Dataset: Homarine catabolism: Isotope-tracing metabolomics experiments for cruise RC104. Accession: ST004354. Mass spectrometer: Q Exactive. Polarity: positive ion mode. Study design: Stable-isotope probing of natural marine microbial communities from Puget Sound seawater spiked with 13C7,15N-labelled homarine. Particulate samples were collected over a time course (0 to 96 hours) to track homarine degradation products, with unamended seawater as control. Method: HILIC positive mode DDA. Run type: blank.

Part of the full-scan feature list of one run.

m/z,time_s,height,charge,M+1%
243.2064,786,5.8e3,-,-
503.9106,787,1.1e4,-,-
283.9536,787,1.0e4,-,-
336.3255,787,8.0e3,-,-
143.0663,787,7.8e3,-,-
241.9986,787,6.6e3,-,-
163.0751,787,6.0e3,-,-
89.0601,789,7.8e3,-,-
209.0700,789,7.2e3,-,-
131.0815,789,5.8e3,-,-
311.9550,789,5.7e3,-,-
125.0821,789,5.2e3,-,-
179.9966,790,2.0e4,-,-
68.0501,790,1.0e4,-,-
159.0155,790,7.7e3,-,-
312.0158,790,7.4e3,-,-
142.0036,790,6.4e3,-,-
184.1806,790,5.4e3,-,-
224.0364,792,1.6e4,-,-
254.9653,792,1.2e4,-,-
240.1421,792,8.7e3,-,-
114.1108,792,8.6e3,-,-
128.1182,792,7.7e3,-,-
96.0448,792,7.4e3,-,-
517.8906,793,1.3e4,-,-
186.0358,793,1.0e4,-,-
112.0952,793,9.7e3,-,-
184.0748,793,9.1e3,-,-
130.1338,793,8.2e3,-,-
253.9520,793,8.0e3,-,-
327.9433,793,7.5e3,-,-
748.8311,793,7.4e3,-,-
107.0606,793,7.1e3,-,-
101.0793,793,6.7e3,-,-
644.8855,793,6.4e3,-,-
165.0507,793,6.3e3,-,-
309.9534,793,5.7e3,-,-
334.0891,794,1.9e4,-,-
123.0150,794,1.0e4,-,-
375.1156,794,8.9e3,-,-
222.9523,794,8.2e3,-,-
91.5428,794,7.8e3,-,-
394.0063,794,7.6e3,-,-
133.0972,794,5.9e3,-,-
152.0358,794,5.2e3,-,-
95.5458,796,2.3e4,-,-
137.9801,796,1.4e4,-,-
181.1625,796,7.6e3,-,-
308.9899,796,7.1e3,-,-
164.0279,796,6.5e3,-,-
222.1122,796,5.4e3,-,-
300.9651,797,9.4e3,-,-
88.0955,797,8.5e3,-,-
329.9785,797,7.8e3,-,-
361.9187,797,7.6e3,-,-
470.9376,797,7.0e3,-,-
195.1222,797,6.9e3,-,-
304.9925,797,6.8e3,-,-
75.0940,797,6.4e3,-,-
412.9470,799,1.9e4,-,-
142.0479,799,1.8e4,-,-
497.9178,799,1.2e4,-,-
269.9737,799,9.7e3,-,-
101.0349,799,8.3e3,-,-
117.0660,799,8.3e3,-,-
188.9231,799,7.7e3,-,-
203.9554,799,7.6e3,-,-
193.1334,799,6.0e3,-,-
434.9289,800,1.0e4,-,-
123.0153,800,9.6e3,-,-
243.0162,800,9.0e3,-,-
345.9153,800,8.8e3,-,-
164.9811,800,7.0e3,-,-
159.0614,800,6.2e3,-,-
499.9511,800,6.1e3,-,-
190.9562,802,1.8e4,-,-
115.0601,802,1.7e4,-,-
525.8927,802,1.0e4,-,-
273.1263,802,8.4e3,-,-
382.9581,802,7.5e3,-,-
192.1746,802,6.5e3,-,-
99.9709,802,6.4e3,-,-
212.9381,803,1.1e4,-,-
495.8829,803,7.9e3,-,-
132.1019,803,7.4e3,-,-
539.8723,803,5.3e3,-,-
154.9476,804,1.5e4,-,-
62.9824,804,1.2e4,-,-
123.3939,804,1.1e4,-,-
240.0140,804,6.5e3,-,-
200.0049,804,6.3e3,-,-
112.0871,804,6.1e3,-,-
142.0036,804,6.0e3,-,-
67.0423,806,1.8e4,-,-
117.1023,806,9.9e3,-,-
312.0158,806,7.6e3,-,-
241.0223,806,7.5e3,-,-
199.1691,806,7.5e3,-,-
141.1133,806,7.1e3,-,-
122.9696,806,5.9e3,-,-
191.9570,807,6.4e3,-,-
112.0507,807,6.3e3,-,-
104.9081,809,1.1e4,-,-
135.1015,809,9.6e3,-,-
137.0559,809,8.7e3,-,-
61.0484,809,8.4e3,-,-
362.9269,809,8.1e3,-,-
160.0226,809,6.6e3,-,-
82.0530,809,5.3e3,-,-
222.0571,810,1.2e4,-,-
319.1148,810,8.7e3,-,-
86.0799,810,6.4e3,-,-
327.9433,810,5.5e3,-,-
141.0137,812,2.2e4,-,-
219.0472,812,8.8e3,-,-
145.0970,812,7.9e3,-,-
74.0328,812,6.1e3,-,-
186.1850,813,9.4e3,-,-
209.0699,813,6.1e3,-,-
536.1644,813,5.7e3,-,-
219.9891,815,1.7e4,-,-
158.1538,815,7.6e3,-,-
268.9767,815,7.4e3,-,-
143.0663,815,7.3e3,-,-
240.1420,815,6.4e3,-,-
104.0372,816,7.3e3,-,-
123.3941,817,1.3e4,-,-
74.5311,817,9.4e3,-,-
642.8867,817,8.6e3,-,-
136.9708,817,8.0e3,-,-
648.8843,817,7.3e3,-,-
414.9445,817,7.3e3,-,-
99.0407,819,1.1e4,-,-
315.9983,819,9.8e3,-,-
209.0517,819,9.4e3,-,-
186.9438,820,1.2e4,-,-
280.1154,820,1.1e4,-,-
280.9985,820,9.7e3,-,-
374.9614,820,5.7e3,-,-
183.0328,822,1.2e4,-,-
647.8828,822,1.1e4,-,-
123.0151,822,9.7e3,-,-
164.0279,822,6.0e3,-,-
77.0392,823,9.0e3,-,-
300.9651,823,8.4e3,-,-
134.0963,823,8.0e3,-,-
345.9153,823,7.1e3,-,-
180.1089,823,6.1e3,-,-
283.9536,825,8.4e3,-,-
434.9290,825,8.3e3,-,-
161.9987,825,6.2e3,-,-
199.1691,825,5.7e3,-,-
140.0159,826,1.6e4,-,-
169.0469,826,7.3e3,-,-
311.9658,827,1.4e4,-,-
255.9621,827,1.2e4,-,-
186.9607,827,9.9e3,-,-
162.9289,827,9.1e3,-,-
98.9887,827,7.8e3,-,-
210.0582,827,7.7e3,-,-
181.1625,827,7.6e3,-,-
115.0601,829,1.2e4,-,-
203.9554,829,7.2e3,-,-
193.1334,829,6.9e3,-,-
112.0507,829,5.7e3,-,-
113.0712,829,5.7e3,-,-
523.8950,830,1.6e4,-,-
311.9548,830,7.4e3,-,-
109.1014,830,6.8e3,-,-
164.1056,830,6.0e3,-,-
192.1745,830,5.2e3,-,-
232.9834,832,2.6e4,-,-
239.9638,832,2.5e4,-,-
99.9877,832,1.2e4,-,-
220.9193,832,1.2e4,-,-
86.0969,832,1.1e4,-,-
123.0654,832,1.0e4,-,-
101.0280,832,7.8e3,-,-
179.0635,832,7.6e3,-,-
232.1138,832,6.8e3,-,-
114.9555,833,1.0e4,-,-
502.9141,833,9.4e3,-,-
330.9749,833,8.0e3,-,-
117.0660,833,7.2e3,-,-
241.9988,833,7.2e3,-,-
132.9658,833,7.2e3,-,-
261.1429,833,6.2e3,-,-
183.0348,834,1.2e4,-,-
165.0302,834,1.1e4,-,-
145.9342,834,1.1e4,-,-
301.9516,834,8.5e3,-,-
88.1125,834,5.9e3,-,-
110.0602,834,5.2e3,-,-
198.0116,836,1.6e4,-,-
308.9899,836,8.4e3,-,-
355.3676,836,8.0e3,-,-
222.9523,836,7.7e3,-,-
141.1384,836,7.4e3,-,-
383.3990,837,2.1e4,-,-
168.0501,837,1.2e4,-,-
